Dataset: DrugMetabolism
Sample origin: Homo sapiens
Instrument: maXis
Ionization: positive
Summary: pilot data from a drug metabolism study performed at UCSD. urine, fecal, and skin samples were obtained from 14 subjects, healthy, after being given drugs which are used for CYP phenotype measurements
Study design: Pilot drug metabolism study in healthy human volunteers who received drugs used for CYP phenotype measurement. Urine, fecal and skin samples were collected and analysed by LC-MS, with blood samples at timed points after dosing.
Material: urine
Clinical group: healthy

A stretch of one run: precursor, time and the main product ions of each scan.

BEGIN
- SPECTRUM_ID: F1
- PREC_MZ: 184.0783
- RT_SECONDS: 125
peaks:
184.0778 Th, 100;
159.9623 Th, 5;
154.0906 Th, 3;
141.9545 Th, 6;
139.0334 Th, 3;
136.0748 Th, 17;
136.0397 Th, 2;
125.0561 Th, 5;
100.9358 Th, 3;
98.9802 Th, 3;
97.9664 Th, 3;
93.0680 Th, 2;
84.9543 Th, 2;
83.0444 Th, 4
END

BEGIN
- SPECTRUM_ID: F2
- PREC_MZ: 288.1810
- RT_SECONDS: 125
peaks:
288.1777 Th, 100;
267.0234 Th, 8;
260.1246 Th, 8;
254.2541 Th, 5;
229.1094 Th, 13;
211.1434 Th, 5;
206.1252 Th, 6;
205.0226 Th, 5;
201.9874 Th, 7;
129.0730 Th, 10;
127.0686 Th, 9;
123.0787 Th, 5;
116.0298 Th, 8;
90.9706 Th, 6;
85.0605 Th, 17
END

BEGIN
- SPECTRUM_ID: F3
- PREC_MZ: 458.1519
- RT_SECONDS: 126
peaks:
458.1576 Th, 84;
456.0940 Th, 2;
426.1443 Th, 2;
426.0435 Th, 3;
410.7256 Th, 3;
355.9657 Th, 2;
355.0468 Th, 2;
337.1053 Th, 3;
329.7975 Th, 3;
321.7959 Th, 4;
299.0969 Th, 4;
285.1108 Th, 2;
284.1725 Th, 3;
283.1251 Th, 11;
282.8379 Th, 2;
282.1222 Th, 100;
282.0649 Th, 3;
278.8511 Th, 3;
268.1025 Th, 4;
267.0977 Th, 8;
266.0864 Th, 3;
265.1093 Th, 2;
244.0593 Th, 3;
238.0988 Th, 2;
211.0610 Th, 3;
203.0629 Th, 2;
120.0408 Th, 2;
84.0420 Th, 4
END

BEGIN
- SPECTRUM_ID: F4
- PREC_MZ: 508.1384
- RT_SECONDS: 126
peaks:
508.1374 Th, 100;
408.9048 Th, 2;
384.1765 Th, 2;
339.0567 Th, 2;
334.1065 Th, 6;
333.1022 Th, 9;
332.1054 Th, 45;
332.0591 Th, 3;
330.0929 Th, 2;
312.0985 Th, 3;
311.0792 Th, 3;
300.1329 Th, 2;
299.1254 Th, 3;
276.0843 Th, 2;
243.1132 Th, 2;
200.0540 Th, 3;
199.0649 Th, 7;
198.0567 Th, 94;
182.0414 Th, 2;
181.0588 Th, 4;
180.0488 Th, 4;
168.1020 Th, 7;
166.0852 Th, 3;
165.0087 Th, 7;
151.0965 Th, 28;
136.0729 Th, 3;
135.0496 Th, 5;
86.0269 Th, 2
END

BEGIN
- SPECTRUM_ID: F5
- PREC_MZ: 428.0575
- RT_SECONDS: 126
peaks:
426.1857 Th, 5;
381.2594 Th, 7;
370.9407 Th, 6;
340.1107 Th, 6;
332.2197 Th, 5;
317.1247 Th, 5;
264.0851 Th, 9;
261.0429 Th, 5;
257.0863 Th, 4;
252.9609 Th, 7;
252.0801 Th, 7;
250.1079 Th, 7;
246.9958 Th, 5;
225.0904 Th, 6;
215.0566 Th, 5;
214.0558 Th, 44;
198.0578 Th, 5;
196.0438 Th, 5;
182.0769 Th, 19;
168.0992 Th, 23;
168.0661 Th, 5;
167.0920 Th, 100;
163.0174 Th, 5;
153.0742 Th, 11;
152.0671 Th, 29;
150.9686 Th, 8;
150.0485 Th, 5;
123.0501 Th, 7
END

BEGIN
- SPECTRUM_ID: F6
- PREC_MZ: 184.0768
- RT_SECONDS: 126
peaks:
184.0759 Th, 100;
165.0875 Th, 5;
159.9674 Th, 17;
157.0261 Th, 6;
148.9737 Th, 5;
142.9557 Th, 5;
141.9562 Th, 11;
139.0332 Th, 6;
137.0804 Th, 6;
130.9654 Th, 6;
106.9370 Th, 7
END

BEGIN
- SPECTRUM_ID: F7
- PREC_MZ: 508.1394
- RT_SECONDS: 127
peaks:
508.1385 Th, 100;
506.1226 Th, 1;
490.1205 Th, 1;
334.1022 Th, 1;
333.1094 Th, 8;
332.1074 Th, 30;
311.0865 Th, 3;
299.1221 Th, 3;
200.0509 Th, 1;
199.0609 Th, 2;
198.0571 Th, 23;
180.0439 Th, 1;
168.1013 Th, 1;
167.0921 Th, 1;
166.0907 Th, 1;
151.0974 Th, 3;
150.0895 Th, 1;
136.0682 Th, 1;
135.0522 Th, 3
END

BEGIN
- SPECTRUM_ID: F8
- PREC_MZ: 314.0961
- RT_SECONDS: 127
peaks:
298.1352 Th, 4;
285.0833 Th, 4;
282.1215 Th, 4;
268.1103 Th, 4;
264.1082 Th, 7;
261.0452 Th, 7;
257.1066 Th, 3;
241.0825 Th, 3;
240.0811 Th, 3;
237.0709 Th, 3;
223.1366 Th, 3;
209.0779 Th, 4;
202.0154 Th, 3;
199.0895 Th, 4;
197.0677 Th, 4;
182.0694 Th, 3;
173.0826 Th, 4;
159.0255 Th, 5;
155.0660 Th, 4;
150.0663 Th, 5;
149.1202 Th, 4;
149.0840 Th, 5;
149.0574 Th, 100;
141.0131 Th, 5;
133.0861 Th, 3;
114.0294 Th, 7;
103.0385 Th, 4;
85.0208 Th, 4
END

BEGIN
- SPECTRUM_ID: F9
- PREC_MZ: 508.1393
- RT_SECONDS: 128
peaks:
508.1419 Th, 100;
506.1233 Th, 9;
505.7560 Th, 2;
467.0931 Th, 2;
451.0299 Th, 2;
423.0943 Th, 2;
420.1964 Th, 3;
373.0995 Th, 2;
337.1145 Th, 5;
334.1015 Th, 3;
333.1133 Th, 13;
332.1062 Th, 60;
330.0981 Th, 3;
324.0797 Th, 2;
316.1147 Th, 2;
311.0797 Th, 2;
285.1114 Th, 2;
284.0976 Th, 2;
257.1189 Th, 2;
240.0535 Th, 2;
234.1384 Th, 2;
204.0915 Th, 2;
199.0630 Th, 2;
198.0561 Th, 28;
196.0940 Th, 2;
152.0671 Th, 2;
151.0957 Th, 3;
135.0518 Th, 3
END

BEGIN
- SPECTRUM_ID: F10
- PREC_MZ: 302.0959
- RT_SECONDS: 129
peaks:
302.0957 Th, 100;
285.0896 Th, 2;
273.1165 Th, 1;
270.1256 Th, 2;
269.1141 Th, 10;
268.1156 Th, 2;
268.0658 Th, 1;
251.0857 Th, 1;
243.0842 Th, 2;
240.0781 Th, 1;
230.0293 Th, 1;
212.1419 Th, 1;
212.1125 Th, 1;
210.0597 Th, 1;
206.0645 Th, 1;
202.0476 Th, 1;
195.1117 Th, 2;
169.0484 Th, 4;
168.0452 Th, 32;
166.0305 Th, 1;
154.0826 Th, 10;
137.0811 Th, 7;
136.0731 Th, 18;
135.1151 Th, 1;
135.0523 Th, 16;
113.0242 Th, 2;
85.0237 Th, 1;
81.0637 Th, 1
END

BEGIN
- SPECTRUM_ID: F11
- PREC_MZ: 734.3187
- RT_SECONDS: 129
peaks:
706.2818 Th, 2;
689.9485 Th, 2;
636.0216 Th, 1;
518.2756 Th, 2;
454.1695 Th, 2;
434.2199 Th, 4;
422.8971 Th, 1;
422.1884 Th, 3;
421.2061 Th, 25;
421.1374 Th, 1;
420.2014 Th, 100;
387.0519 Th, 2;
363.1905 Th, 1;
330.0923 Th, 2;
320.1273 Th, 1;
302.0956 Th, 6;
293.1277 Th, 2;
287.1052 Th, 2;
284.8691 Th, 1;
277.0869 Th, 2;
269.9792 Th, 2;
265.1098 Th, 2;
248.0610 Th, 1;
244.1702 Th, 15;
201.1306 Th, 2;
201.0959 Th, 2;
199.1107 Th, 2;
159.0760 Th, 1
END

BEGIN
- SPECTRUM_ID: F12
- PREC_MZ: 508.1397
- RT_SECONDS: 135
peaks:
508.1374 Th, 100;
506.1197 Th, 4;
462.0841 Th, 4;
375.0910 Th, 4;
374.0904 Th, 19;
343.1221 Th, 4;
334.1107 Th, 3;
333.1130 Th, 6;
332.1070 Th, 25;
331.1326 Th, 13;
330.1554 Th, 3;
330.0907 Th, 5;
314.0987 Th, 3;
302.1989 Th, 2;
300.1656 Th, 15;
299.1212 Th, 4;
287.1041 Th, 3;
286.1466 Th, 2;
285.1372 Th, 5;
266.1237 Th, 3;
265.1163 Th, 31;
243.1335 Th, 4;
198.0565 Th, 9;
186.0688 Th, 2;
166.0848 Th, 6;
166.0285 Th, 3;
152.1035 Th, 3;
135.0505 Th, 3
END

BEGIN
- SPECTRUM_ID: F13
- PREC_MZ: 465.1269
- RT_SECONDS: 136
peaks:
465.1272 Th, 100;
346.1020 Th, 1;
345.1087 Th, 6;
344.1064 Th, 22;
314.1442 Th, 8;
313.1427 Th, 47;
312.1377 Th, 1;
311.1264 Th, 1;
301.1339 Th, 1;
300.1290 Th, 5;
299.1236 Th, 23;
298.1189 Th, 72;
296.1035 Th, 1;
295.1346 Th, 1;
290.2029 Th, 1;
289.1977 Th, 7;
288.1954 Th, 32;
282.1230 Th, 2;
280.1087 Th, 3;
274.0925 Th, 1;
270.1199 Th, 2;
267.1375 Th, 2;
259.1866 Th, 1;
252.1176 Th, 2;
231.1358 Th, 3;
230.1155 Th, 1;
229.1211 Th, 3;
162.0757 Th, 1
END

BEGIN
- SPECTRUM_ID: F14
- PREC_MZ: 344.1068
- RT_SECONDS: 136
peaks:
344.1071 Th, 100;
329.0852 Th, 3;
326.1194 Th, 2;
325.1460 Th, 1;
312.1376 Th, 2;
311.1278 Th, 2;
307.1311 Th, 2;
298.1204 Th, 3;
297.1076 Th, 1;
296.1071 Th, 4;
286.1325 Th, 2;
284.0982 Th, 2;
271.1088 Th, 2;
265.0987 Th, 2;
255.1087 Th, 1;
223.0842 Th, 2;
212.0444 Th, 2;
201.1190 Th, 3;
200.1448 Th, 2;
198.0596 Th, 4;
196.0387 Th, 2;
166.0870 Th, 3;
164.0785 Th, 2;
163.0726 Th, 7;
152.0678 Th, 1;
149.0659 Th, 2;
137.0539 Th, 1;
116.0637 Th, 2
END

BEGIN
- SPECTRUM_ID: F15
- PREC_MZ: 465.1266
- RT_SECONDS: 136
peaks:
465.1263 Th, 100;
346.1085 Th, 1;
345.1100 Th, 4;
344.1050 Th, 19;
315.1584 Th, 1;
314.1458 Th, 9;
313.1414 Th, 43;
312.1329 Th, 2;
311.0737 Th, 1;
300.1293 Th, 2;
299.1229 Th, 18;
298.1189 Th, 64;
297.9082 Th, 1;
296.1000 Th, 1;
289.1972 Th, 3;
288.1958 Th, 12;
283.0966 Th, 2;
282.1218 Th, 3;
280.1111 Th, 1;
270.1218 Th, 1;
267.1398 Th, 2;
266.1241 Th, 1;
255.0993 Th, 1;
252.1125 Th, 3;
240.0727 Th, 1;
231.1432 Th, 1;
198.0562 Th, 1
END

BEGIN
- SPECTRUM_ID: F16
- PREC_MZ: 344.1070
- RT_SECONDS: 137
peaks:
344.1081 Th, 100;
342.1108 Th, 3;
328.0739 Th, 3;
327.1939 Th, 2;
326.1632 Th, 2;
298.1111 Th, 2;
297.1083 Th, 2;
296.1012 Th, 6;
271.0156 Th, 2;
262.9878 Th, 2;
253.0957 Th, 2;
241.0047 Th, 2;
229.0013 Th, 2;
213.0230 Th, 2;
212.0342 Th, 4;
207.0993 Th, 3;
169.0802 Th, 4;
167.1028 Th, 2;
166.0656 Th, 2;
163.0711 Th, 16;
153.9679 Th, 2;
153.0521 Th, 11;
150.0981 Th, 3;
147.1099 Th, 2;
136.0704 Th, 2;
135.0527 Th, 2;
133.0870 Th, 4;
116.0633 Th, 5
END

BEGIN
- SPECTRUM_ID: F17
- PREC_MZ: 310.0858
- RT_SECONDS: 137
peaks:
310.0862 Th, 18;
183.0391 Th, 3;
182.0440 Th, 10;
181.0416 Th, 100;
166.0175 Th, 1;
131.0500 Th, 1;
130.0472 Th, 24;
88.0339 Th, 2;
84.0381 Th, 1
END

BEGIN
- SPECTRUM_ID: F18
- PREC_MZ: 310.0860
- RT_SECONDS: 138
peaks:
310.0871 Th, 13;
198.0394 Th, 1;
183.0383 Th, 5;
182.0440 Th, 11;
181.0418 Th, 100;
166.0184 Th, 3;
131.0521 Th, 2;
130.0467 Th, 25;
88.0329 Th, 2;
84.0394 Th, 2
END

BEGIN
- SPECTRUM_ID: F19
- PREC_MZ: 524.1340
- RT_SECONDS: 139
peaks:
524.1343 Th, 54;
522.1544 Th, 100;
350.1032 Th, 1;
349.1044 Th, 6;
348.1035 Th, 19;
347.1242 Th, 14;
346.1223 Th, 87;
313.1430 Th, 2;
284.1403 Th, 5;
214.0538 Th, 1;
197.0358 Th, 1;
183.0667 Th, 1;
182.0622 Th, 13;
181.0062 Th, 1;
168.1020 Th, 3;
165.0646 Th, 5;
151.0971 Th, 3;
150.0892 Th, 4;
136.0721 Th, 1
END

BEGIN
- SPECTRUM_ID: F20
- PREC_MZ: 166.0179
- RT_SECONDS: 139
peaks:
166.0183 Th, 100;
162.0041 Th, 1;
161.0142 Th, 1;
156.0477 Th, 1;
154.0700 Th, 1;
153.0717 Th, 4;
152.0684 Th, 37;
150.0472 Th, 3;
143.9976 Th, 2;
139.0568 Th, 1;
139.0243 Th, 1;
138.0227 Th, 2;
137.0136 Th, 3;
136.0719 Th, 11;
134.0453 Th, 1;
130.0490 Th, 1;
125.9869 Th, 2;
124.0713 Th, 1;
122.0616 Th, 2;
122.0378 Th, 2;
121.0861 Th, 4;
120.0806 Th, 1;
119.8970 Th, 1;
108.0384 Th, 1;
106.0594 Th, 1;
91.0501 Th, 1;
84.9433 Th, 1
END

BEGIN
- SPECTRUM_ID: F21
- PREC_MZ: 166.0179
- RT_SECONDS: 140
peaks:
166.0181 Th, 100;
161.9994 Th, 2;
153.0729 Th, 6;
152.0670 Th, 30;
150.0400 Th, 3;
147.0725 Th, 1;
143.9927 Th, 3;
143.0098 Th, 3;
139.0674 Th, 2;
138.0835 Th, 2;
137.0773 Th, 6;
137.0134 Th, 3;
136.0724 Th, 5;
136.0522 Th, 2;
131.0661 Th, 2;
125.0537 Th, 3;
120.0840 Th, 3;
114.9667 Th, 2;
106.0628 Th, 3;
102.9662 Th, 2;
94.0683 Th, 1;
93.0623 Th, 2;
84.9544 Th, 2
END

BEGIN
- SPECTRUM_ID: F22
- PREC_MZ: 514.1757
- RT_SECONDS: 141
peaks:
514.1760 Th, 76;
511.1165 Th, 3;
511.0848 Th, 2;
509.7237 Th, 3;
502.4991 Th, 3;
464.2148 Th, 2;
436.2278 Th, 3;
435.2188 Th, 20;
434.2174 Th, 73;
417.2177 Th, 3;
416.2078 Th, 11;
340.1643 Th, 3;
337.1046 Th, 4;
314.1365 Th, 2;
312.0965 Th, 5;
285.0881 Th, 2;
284.1354 Th, 2;
268.0937 Th, 2;
263.1357 Th, 3;
259.1891 Th, 17;
258.1843 Th, 100;
244.0491 Th, 2;
237.1567 Th, 3;
237.0926 Th, 2;
214.0981 Th, 3;
195.0631 Th, 2;
188.0283 Th, 3;
129.0955 Th, 2
END

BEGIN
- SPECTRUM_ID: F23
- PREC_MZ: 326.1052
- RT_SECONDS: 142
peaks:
322.0273 Th, 6;
314.1430 Th, 5;
313.1419 Th, 35;
309.0860 Th, 9;
299.1241 Th, 18;
298.1175 Th, 100;
283.0954 Th, 4;
282.0828 Th, 5;
280.0983 Th, 4;
274.1064 Th, 6;
267.0970 Th, 3;
266.0961 Th, 3;
256.1011 Th, 3;
252.0818 Th, 12;
245.0616 Th, 3;
210.0121 Th, 15;
208.0274 Th, 3;
198.0545 Th, 4;
169.0552 Th, 6;
152.0678 Th, 5;
145.0576 Th, 4;
142.0275 Th, 8;
130.0478 Th, 17;
123.0436 Th, 4;
107.9893 Th, 3;
106.9822 Th, 4;
84.0393 Th, 8;
76.0340 Th, 5
END

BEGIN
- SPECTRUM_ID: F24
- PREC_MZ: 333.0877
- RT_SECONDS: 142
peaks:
331.2375 Th, 3;
331.1950 Th, 40;
331.1281 Th, 4;
327.1157 Th, 6;
314.1009 Th, 5;
312.0986 Th, 10;
297.1101 Th, 4;
296.1064 Th, 4;
285.1195 Th, 5;
269.1307 Th, 4;
268.1093 Th, 8;
266.0903 Th, 3;
254.1082 Th, 3;
253.1239 Th, 3;
253.0916 Th, 4;
231.0233 Th, 3;
210.0117 Th, 7;
198.0554 Th, 6;
173.0852 Th, 4;
152.0734 Th, 6;
151.0726 Th, 8;
151.0557 Th, 3;
150.0664 Th, 5;
149.0575 Th, 100;
145.0587 Th, 5;
135.0475 Th, 4;
130.0463 Th, 4;
84.0424 Th, 8
END

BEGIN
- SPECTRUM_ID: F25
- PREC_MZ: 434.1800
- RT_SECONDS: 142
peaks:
434.1812 Th, 100;
417.1855 Th, 1;
416.1725 Th, 1;
348.0925 Th, 1;
345.1043 Th, 1;
283.1298 Th, 1;
259.1824 Th, 1;
259.1535 Th, 1;
258.1503 Th, 11;
240.1438 Th, 1;
215.1155 Th, 1;
200.1132 Th, 4;
199.1102 Th, 17;
157.0644 Th, 1;
149.0836 Th, 1
END

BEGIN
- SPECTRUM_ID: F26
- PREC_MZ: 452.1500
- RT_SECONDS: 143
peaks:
452.1497 Th, 100;
450.2080 Th, 1;
333.1262 Th, 4;
332.1341 Th, 3;
331.1307 Th, 26;
302.1475 Th, 2;
301.1663 Th, 18;
300.1661 Th, 93;
299.1603 Th, 9;
286.1476 Th, 8;
285.1418 Th, 52;
284.1363 Th, 2;
282.1573 Th, 3;
271.1667 Th, 1;
269.1448 Th, 3;
269.1139 Th, 2;
267.1342 Th, 2;
258.1445 Th, 2;
257.1461 Th, 4;
256.1355 Th, 1;
255.1332 Th, 2;
165.0941 Th, 6;
153.0893 Th, 3;
152.0883 Th, 25;
151.0872 Th, 2;
149.0827 Th, 7;
136.0719 Th, 2;
121.0846 Th, 2
END

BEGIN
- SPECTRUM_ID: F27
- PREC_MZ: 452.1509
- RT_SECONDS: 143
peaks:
452.1521 Th, 100;
450.2056 Th, 1;
370.4497 Th, 1;
365.1125 Th, 1;
333.1353 Th, 1;
332.1284 Th, 2;
331.1297 Th, 18;
302.1393 Th, 1;
301.1706 Th, 13;
300.1663 Th, 57;
299.1583 Th, 4;
287.1481 Th, 1;
286.1440 Th, 4;
285.1425 Th, 26;
282.1521 Th, 2;
281.1505 Th, 1;
271.1622 Th, 1;
270.1520 Th, 2;
258.1601 Th, 1;
257.1476 Th, 2;
242.1186 Th, 1;
211.1072 Th, 1;
182.0650 Th, 2;
165.0960 Th, 4;
153.0909 Th, 1;
152.0869 Th, 18;
149.0801 Th, 2;
136.0721 Th, 2
END

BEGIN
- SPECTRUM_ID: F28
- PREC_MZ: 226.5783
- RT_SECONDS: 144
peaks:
183.0504 Th, 7;
182.0460 Th, 25;
181.0398 Th, 20;
168.1012 Th, 16;
166.0668 Th, 100;
165.0939 Th, 6;
165.0593 Th, 8;
165.0237 Th, 5;
152.9879 Th, 12;
152.0897 Th, 12;
151.0956 Th, 8;
151.0760 Th, 8;
150.0891 Th, 36;
149.0845 Th, 9;
149.0620 Th, 5;
135.0638 Th, 11;
124.0370 Th, 4;
123.0296 Th, 15;
123.0095 Th, 5;
122.0231 Th, 17;
121.0158 Th, 10;
120.0787 Th, 20;
120.0064 Th, 8;
109.0441 Th, 4;
105.0388 Th, 5;
91.0479 Th, 4;
89.0400 Th, 5;
75.0088 Th, 8
END

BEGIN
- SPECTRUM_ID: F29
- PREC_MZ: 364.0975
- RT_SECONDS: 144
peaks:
364.0980 Th, 100;
362.0964 Th, 2;
327.1176 Th, 2;
301.1366 Th, 3;
300.1346 Th, 16;
298.1144 Th, 1;
278.0127 Th, 2;
259.1581 Th, 1;
244.8530 Th, 1;
243.0925 Th, 2;
231.0469 Th, 3;
230.0465 Th, 7;
219.0806 Th, 1;
212.0329 Th, 2;
188.0963 Th, 2;
184.0941 Th, 5;
183.0824 Th, 2;
182.0804 Th, 9;
166.0872 Th, 3;
152.0701 Th, 3;
151.0659 Th, 1;
149.0237 Th, 1;
138.0874 Th, 8;
136.0724 Th, 2;
136.0450 Th, 2;
135.0812 Th, 1;
135.0547 Th, 14;
123.0678 Th, 3
END

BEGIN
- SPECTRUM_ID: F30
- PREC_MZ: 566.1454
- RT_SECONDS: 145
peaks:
566.1428 Th, 26;
557.1914 Th, 4;
556.6954 Th, 5;
556.1874 Th, 4;
550.1896 Th, 4;
449.6602 Th, 3;
338.1100 Th, 3;
337.1033 Th, 13;
311.0864 Th, 6;
283.1513 Th, 3;
283.1002 Th, 3;
258.0785 Th, 3;
257.0699 Th, 9;
256.0639 Th, 100;
239.0523 Th, 5;
226.1131 Th, 10;
224.0943 Th, 7;
211.1091 Th, 4;
210.1072 Th, 3;
209.1003 Th, 8;
199.0611 Th, 3;
197.0689 Th, 3;
196.0423 Th, 4;
178.0264 Th, 3;
169.0300 Th, 3;
166.0853 Th, 10;
165.0112 Th, 8;
148.0732 Th, 3
END

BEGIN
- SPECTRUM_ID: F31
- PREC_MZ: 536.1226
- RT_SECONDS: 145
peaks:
536.1266 Th, 100;
534.1679 Th, 7;
534.1172 Th, 8;
485.4592 Th, 6;
361.1295 Th, 9;
360.0887 Th, 35;
358.1362 Th, 5;
358.0839 Th, 7;
357.9713 Th, 6;
346.0840 Th, 5;
345.0627 Th, 18;
344.0732 Th, 26;
343.0740 Th, 10;
342.0805 Th, 83;
337.1048 Th, 16;
317.0611 Th, 7;
316.0764 Th, 16;
315.0694 Th, 16;
272.0348 Th, 8;
271.0321 Th, 23;
269.0977 Th, 5;
268.1280 Th, 11;
267.1203 Th, 15;
266.1046 Th, 9;
265.1059 Th, 5;
220.1136 Th, 7;
214.0527 Th, 8;
156.0065 Th, 8
END

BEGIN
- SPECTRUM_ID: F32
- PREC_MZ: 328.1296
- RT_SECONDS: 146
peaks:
328.1292 Th, 100;
326.1127 Th, 16;
314.1100 Th, 1;
313.1071 Th, 4;
312.0998 Th, 2;
310.1007 Th, 1;
309.1165 Th, 1;
301.1345 Th, 1;
300.1381 Th, 11;
293.0915 Th, 1;
292.0901 Th, 1;
285.1135 Th, 3;
284.0970 Th, 1;
282.0806 Th, 2;
280.0865 Th, 2;
275.1276 Th, 2;
270.0855 Th, 1;
267.0993 Th, 2;
257.1158 Th, 2;
252.0754 Th, 4;
239.1002 Th, 1;
225.1144 Th, 1;
172.0490 Th, 1;
151.0746 Th, 2;
148.0542 Th, 1;
147.0537 Th, 1;
131.0402 Th, 1;
130.0460 Th, 1
END

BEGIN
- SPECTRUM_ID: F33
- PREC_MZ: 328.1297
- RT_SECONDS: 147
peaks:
328.1295 Th, 100;
326.1933 Th, 5;
326.1154 Th, 40;
318.1168 Th, 1;
312.1005 Th, 2;
301.1378 Th, 2;
300.1323 Th, 9;
296.1056 Th, 3;
295.1000 Th, 2;
293.1398 Th, 3;
286.9798 Th, 1;
285.1155 Th, 5;
284.1075 Th, 4;
282.0885 Th, 1;
281.0993 Th, 2;
279.9969 Th, 2;
275.1283 Th, 3;
267.0971 Th, 2;
267.0032 Th, 1;
265.1127 Th, 1;
265.0678 Th, 1;
253.0674 Th, 1;
252.0724 Th, 4;
249.1935 Th, 1;
227.8835 Th, 1;
179.1024 Th, 2;
121.0542 Th, 1;
112.0322 Th, 1
END

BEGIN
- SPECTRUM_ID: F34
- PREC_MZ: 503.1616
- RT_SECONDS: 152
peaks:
503.1626 Th, 86;
330.1221 Th, 4;
329.1223 Th, 48;
328.1321 Th, 32;
327.9695 Th, 5;
327.1263 Th, 100;
324.0983 Th, 5;
316.1098 Th, 4;
312.1036 Th, 10;
310.0993 Th, 31;
300.0944 Th, 6;
299.0995 Th, 9;
284.0959 Th, 4;
283.1356 Th, 10;
283.0951 Th, 5;
280.0946 Th, 4;
276.1303 Th, 15;
275.1285 Th, 56;
274.1151 Th, 6;
268.1058 Th, 6;
260.0887 Th, 4;
259.1228 Th, 4;
247.1011 Th, 4;
211.0568 Th, 4;
206.0701 Th, 4;
185.0930 Th, 4;
182.0610 Th, 4;
135.0516 Th, 6
END

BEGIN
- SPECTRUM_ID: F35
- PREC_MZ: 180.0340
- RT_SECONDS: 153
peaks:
180.0344 Th, 100;
168.0629 Th, 8;
167.0119 Th, 1;
166.0478 Th, 2;
166.0124 Th, 2;
165.0096 Th, 22;
164.0655 Th, 1;
163.0613 Th, 9;
152.0646 Th, 1;
151.0599 Th, 1;
150.0533 Th, 14;
140.0651 Th, 1;
139.0599 Th, 5;
137.0855 Th, 1;
137.0131 Th, 3;
136.0719 Th, 2;
135.0679 Th, 1;
122.0566 Th, 5;
107.0702 Th, 3
END

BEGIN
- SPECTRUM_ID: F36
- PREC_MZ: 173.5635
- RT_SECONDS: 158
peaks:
168.0937 Th, 6;
168.0644 Th, 3;
167.0924 Th, 68;
167.0083 Th, 1;
166.0856 Th, 1;
166.0130 Th, 3;
165.0097 Th, 48;
153.0727 Th, 7;
152.0688 Th, 100;
150.0501 Th, 4;
139.0598 Th, 1;
137.0773 Th, 2;
137.0145 Th, 5;
136.0723 Th, 27;
124.0731 Th, 2;
121.0869 Th, 11;
120.0770 Th, 2
END

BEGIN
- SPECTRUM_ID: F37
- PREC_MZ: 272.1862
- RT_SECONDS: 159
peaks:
272.1880 Th, 100;
269.1277 Th, 3;
264.1551 Th, 3;
264.1057 Th, 4;
253.2052 Th, 5;
248.8843 Th, 3;
246.0608 Th, 4;
226.1584 Th, 4;
225.0404 Th, 5;
214.1095 Th, 4;
213.1107 Th, 40;
212.0376 Th, 4;
187.0759 Th, 5;
172.0528 Th, 4;
147.0797 Th, 5;
145.1035 Th, 4;
144.0991 Th, 8;
129.0880 Th, 6;
129.0656 Th, 8;
125.1344 Th, 4;
125.0891 Th, 3;
125.0631 Th, 3;
124.0771 Th, 4;
111.0761 Th, 9;
86.0267 Th, 4;
85.0238 Th, 37;
84.0628 Th, 4;
81.0681 Th, 3
END

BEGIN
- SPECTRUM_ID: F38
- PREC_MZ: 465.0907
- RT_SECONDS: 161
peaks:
465.0899 Th, 100;
463.2310 Th, 12;
463.1566 Th, 4;
462.2339 Th, 20;
447.0677 Th, 2;
345.0733 Th, 13;
344.0712 Th, 45;
328.0988 Th, 2;
327.0635 Th, 5;
326.0594 Th, 16;
314.1109 Th, 6;
313.1054 Th, 49;
299.0893 Th, 5;
296.1029 Th, 6;
295.0967 Th, 41;
294.0858 Th, 3;
287.1255 Th, 13;
286.2028 Th, 7;
282.0873 Th, 8;
269.1184 Th, 4;
267.0985 Th, 5;
266.0930 Th, 8;
238.0992 Th, 3;
227.1297 Th, 3;
227.0268 Th, 2;
224.0782 Th, 3;
215.1042 Th, 8;
139.0729 Th, 3
END

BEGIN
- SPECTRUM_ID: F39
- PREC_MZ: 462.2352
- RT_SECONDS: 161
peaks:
462.2371 Th, 100;
447.0786 Th, 8;
444.2155 Th, 5;
345.0840 Th, 9;
344.0712 Th, 32;
326.0572 Th, 11;
314.1426 Th, 5;
313.1037 Th, 40;
312.1380 Th, 6;
299.0933 Th, 10;
295.0953 Th, 26;
292.0702 Th, 5;
288.1234 Th, 7;
287.2082 Th, 6;
287.1247 Th, 34;
286.1996 Th, 15;
282.0826 Th, 5;
269.1142 Th, 6;
268.1235 Th, 5;
267.1235 Th, 7;
267.1002 Th, 6;
266.0926 Th, 21;
239.1093 Th, 6;
227.1240 Th, 8;
215.1000 Th, 6;
207.1042 Th, 8;
162.0764 Th, 6;
139.0524 Th, 5
END

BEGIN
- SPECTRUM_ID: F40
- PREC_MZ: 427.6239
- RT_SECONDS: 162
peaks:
411.2087 Th, 9;
396.0840 Th, 12;
348.1060 Th, 15;
340.1096 Th, 35;
332.1357 Th, 18;
331.1277 Th, 9;
315.1008 Th, 11;
301.1698 Th, 20;
300.1694 Th, 54;
299.1561 Th, 13;
285.1365 Th, 25;
284.1332 Th, 18;
283.1332 Th, 100;
282.1254 Th, 8;
274.1214 Th, 10;
269.1132 Th, 9;
268.1062 Th, 12;
253.1725 Th, 28;
253.1288 Th, 13;
252.1184 Th, 10;
235.1674 Th, 19;
233.1583 Th, 8;
182.0646 Th, 9;
177.1277 Th, 10;
152.0922 Th, 20;
149.0774 Th, 13;
141.0151 Th, 10;
136.0719 Th, 9
END

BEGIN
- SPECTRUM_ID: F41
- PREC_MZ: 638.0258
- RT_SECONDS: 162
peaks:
638.0270 Th, 100;
633.0200 Th, 6;
632.6931 Th, 7;
632.3556 Th, 8;
632.0186 Th, 10;
628.8315 Th, 8;
613.3631 Th, 4;
572.3118 Th, 10;
571.8080 Th, 8;
544.3282 Th, 5;
543.3302 Th, 15;
515.7722 Th, 5;
515.2715 Th, 5;
486.3027 Th, 8;
444.2449 Th, 14;
416.2582 Th, 6;
357.2149 Th, 6;
331.1604 Th, 16;
313.1514 Th, 20;
311.1356 Th, 5;
303.1652 Th, 10;
285.1553 Th, 8;
232.0922 Th, 19;
214.0789 Th, 8;
204.0952 Th, 5;
187.1070 Th, 7;
175.1195 Th, 4;
145.0573 Th, 9
END

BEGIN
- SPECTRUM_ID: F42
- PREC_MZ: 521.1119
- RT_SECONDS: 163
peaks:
521.1116 Th, 100;
519.1118 Th, 4;
518.1145 Th, 11;
347.0771 Th, 17;
346.0817 Th, 12;
346.0420 Th, 1;
345.1216 Th, 2;
345.0781 Th, 43;
344.1049 Th, 2;
343.0852 Th, 2;
342.0798 Th, 4;
337.1023 Th, 2;
333.1184 Th, 1;
332.1846 Th, 2;
329.1436 Th, 1;
329.0714 Th, 3;
327.0680 Th, 7;
313.1382 Th, 3;
299.1155 Th, 2;
298.1181 Th, 8;
293.1466 Th, 1;
272.1656 Th, 1;
266.1944 Th, 1;
256.0278 Th, 2;
253.0744 Th, 1;
236.0880 Th, 1;
190.0602 Th, 1;
109.0421 Th, 2
END

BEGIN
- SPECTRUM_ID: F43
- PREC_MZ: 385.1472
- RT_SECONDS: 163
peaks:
385.1493 Th, 66;
383.2499 Th, 3;
383.1343 Th, 22;
365.2266 Th, 3;
347.2247 Th, 3;
334.1402 Th, 3;
329.2372 Th, 3;
325.0468 Th, 3;
295.0838 Th, 4;
281.1858 Th, 3;
266.1090 Th, 3;
265.0347 Th, 3;
251.1791 Th, 3;
240.0175 Th, 3;
235.0852 Th, 3;
211.1292 Th, 6;
210.1168 Th, 11;
209.1141 Th, 100;
207.1335 Th, 3;
207.0988 Th, 16;
207.0279 Th, 3;
199.0183 Th, 4;
191.1430 Th, 7;
148.1098 Th, 5;
138.0999 Th, 3;
137.0936 Th, 3;
133.0979 Th, 14;
128.0750 Th, 2
END

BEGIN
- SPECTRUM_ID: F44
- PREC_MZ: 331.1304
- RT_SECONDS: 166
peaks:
331.1294 Th, 78;
329.1581 Th, 5;
329.1220 Th, 3;
316.1117 Th, 4;
315.1170 Th, 4;
315.0902 Th, 3;
314.1992 Th, 3;
297.0700 Th, 3;
285.1423 Th, 3;
274.8444 Th, 3;
261.1483 Th, 3;
256.1367 Th, 3;
199.0268 Th, 3;
198.0524 Th, 4;
168.0449 Th, 3;
167.0384 Th, 3;
153.1252 Th, 4;
152.0891 Th, 3;
150.0629 Th, 5;
149.0581 Th, 100;
144.0979 Th, 3;
137.1296 Th, 3;
135.9947 Th, 3;
123.1140 Th, 3;
123.0216 Th, 3;
106.0478 Th, 4;
105.0426 Th, 3;
89.0539 Th, 3
END

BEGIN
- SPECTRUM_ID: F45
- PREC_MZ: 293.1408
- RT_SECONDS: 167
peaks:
293.1420 Th, 100;
286.1201 Th, 6;
276.1210 Th, 6;
275.1360 Th, 11;
274.1198 Th, 4;
263.0747 Th, 4;
261.1071 Th, 11;
253.0593 Th, 5;
239.1809 Th, 5;
237.1483 Th, 5;
229.1201 Th, 5;
222.1564 Th, 7;
217.0819 Th, 5;
207.1056 Th, 5;
204.0756 Th, 8;
203.1085 Th, 5;
203.0673 Th, 26;
201.1675 Th, 6;
198.0907 Th, 5;
197.0790 Th, 87;
191.0681 Th, 6;
183.1183 Th, 4;
182.0572 Th, 6;
167.0518 Th, 5;
165.0590 Th, 5;
116.0674 Th, 4;
107.0831 Th, 4;
81.0653 Th, 5
END

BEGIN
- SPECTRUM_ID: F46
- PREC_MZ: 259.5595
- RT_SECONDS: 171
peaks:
242.0767 Th, 15;
237.0919 Th, 18;
234.0695 Th, 17;
234.0369 Th, 13;
232.0573 Th, 24;
230.0728 Th, 23;
223.0911 Th, 18;
221.0668 Th, 39;
220.0538 Th, 30;
209.1165 Th, 17;
205.1254 Th, 26;
202.0718 Th, 26;
195.9638 Th, 19;
194.0493 Th, 17;
193.0710 Th, 26;
189.1002 Th, 30;
189.0029 Th, 18;
183.1020 Th, 15;
159.0239 Th, 100;
154.9392 Th, 20;
141.0134 Th, 20;
131.0294 Th, 50;
113.0196 Th, 66;
85.0212 Th, 46;
75.0412 Th, 30
END

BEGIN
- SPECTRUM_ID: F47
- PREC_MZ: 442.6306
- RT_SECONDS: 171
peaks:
364.1105 Th, 10;
355.1140 Th, 14;
354.0722 Th, 12;
313.1292 Th, 16;
312.1348 Th, 32;
311.1250 Th, 12;
301.1690 Th, 29;
300.1656 Th, 100;
299.1574 Th, 34;
298.1091 Th, 17;
297.1442 Th, 24;
296.1403 Th, 11;
285.1438 Th, 32;
280.1124 Th, 25;
270.1335 Th, 14;
267.0696 Th, 17;
265.1808 Th, 16;
265.1443 Th, 14;
213.1563 Th, 14;
192.1039 Th, 13;
182.0613 Th, 20;
179.0674 Th, 14;
170.0582 Th, 11;
152.0868 Th, 11;
149.0755 Th, 29;
131.0441 Th, 12;
123.0412 Th, 11;
117.0877 Th, 13
END

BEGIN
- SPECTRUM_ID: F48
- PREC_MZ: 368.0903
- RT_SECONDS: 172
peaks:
368.0898 Th, 24;
366.1353 Th, 6;
359.0933 Th, 8;
358.0853 Th, 11;
345.1148 Th, 18;
344.1063 Th, 13;
328.1215 Th, 9;
327.1247 Th, 48;
326.1138 Th, 25;
314.1458 Th, 20;
313.1446 Th, 59;
312.1396 Th, 35;
312.1011 Th, 45;
309.1106 Th, 6;
299.1283 Th, 27;
298.1187 Th, 100;
297.1031 Th, 7;
296.1021 Th, 8;
286.1070 Th, 7;
285.1075 Th, 13;
279.0985 Th, 8;
268.1094 Th, 33;
244.0090 Th, 6;
238.0974 Th, 7;
224.1218 Th, 7;
213.0891 Th, 7;
181.0699 Th, 6;
149.0682 Th, 7
END

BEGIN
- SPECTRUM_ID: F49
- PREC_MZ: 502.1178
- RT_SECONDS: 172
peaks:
502.1207 Th, 83;
499.1587 Th, 2;
486.0786 Th, 7;
400.0674 Th, 2;
344.0938 Th, 2;
329.0834 Th, 9;
328.0829 Th, 35;
327.0877 Th, 33;
326.2203 Th, 2;
326.0868 Th, 100;
320.1230 Th, 2;
319.1233 Th, 6;
318.1207 Th, 3;
313.1410 Th, 2;
312.1376 Th, 2;
308.1287 Th, 2;
305.1695 Th, 3;
302.0967 Th, 2;
298.1124 Th, 2;
293.1395 Th, 3;
293.0931 Th, 2;
292.1227 Th, 3;
291.1113 Th, 3;
286.1949 Th, 2;
271.2092 Th, 2;
265.1448 Th, 2;
230.0446 Th, 3;
208.0555 Th, 3
END

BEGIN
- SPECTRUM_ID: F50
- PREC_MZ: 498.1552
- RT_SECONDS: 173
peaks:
498.1607 Th, 10;
465.1726 Th, 7;
464.1616 Th, 5;
463.8594 Th, 4;
452.1381 Th, 5;
439.3267 Th, 5;
374.9107 Th, 4;
361.1643 Th, 4;
357.0693 Th, 4;
326.1346 Th, 5;
326.0859 Th, 22;
322.1891 Th, 4;
319.1197 Th, 19;
318.1213 Th, 100;
307.2209 Th, 4;
306.0802 Th, 4;
303.1951 Th, 7;
302.1172 Th, 6;
285.1817 Th, 5;
261.0973 Th, 6;
255.0705 Th, 5;
235.0134 Th, 4;
233.1024 Th, 9;
213.9731 Th, 4;
213.0532 Th, 4;
180.0450 Th, 5;
179.0793 Th, 5;
171.0773 Th, 3
END

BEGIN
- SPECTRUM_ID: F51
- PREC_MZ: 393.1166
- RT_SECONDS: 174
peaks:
393.1180 Th, 82;
391.1435 Th, 1;
378.3536 Th, 1;
377.0922 Th, 2;
343.2004 Th, 1;
340.0818 Th, 1;
302.1209 Th, 2;
301.1047 Th, 1;
298.0899 Th, 1;
295.1013 Th, 2;
285.0822 Th, 2;
250.9088 Th, 2;
249.9946 Th, 1;
237.9744 Th, 1;
235.0925 Th, 5;
219.0882 Th, 1;
218.0864 Th, 8;
217.2772 Th, 2;
217.0828 Th, 100;
216.0753 Th, 1;
199.1468 Th, 1;
199.0215 Th, 6;
195.0994 Th, 2;
175.0736 Th, 1;
161.0764 Th, 1;
147.0702 Th, 2;
138.0511 Th, 1;
120.0467 Th, 1
END
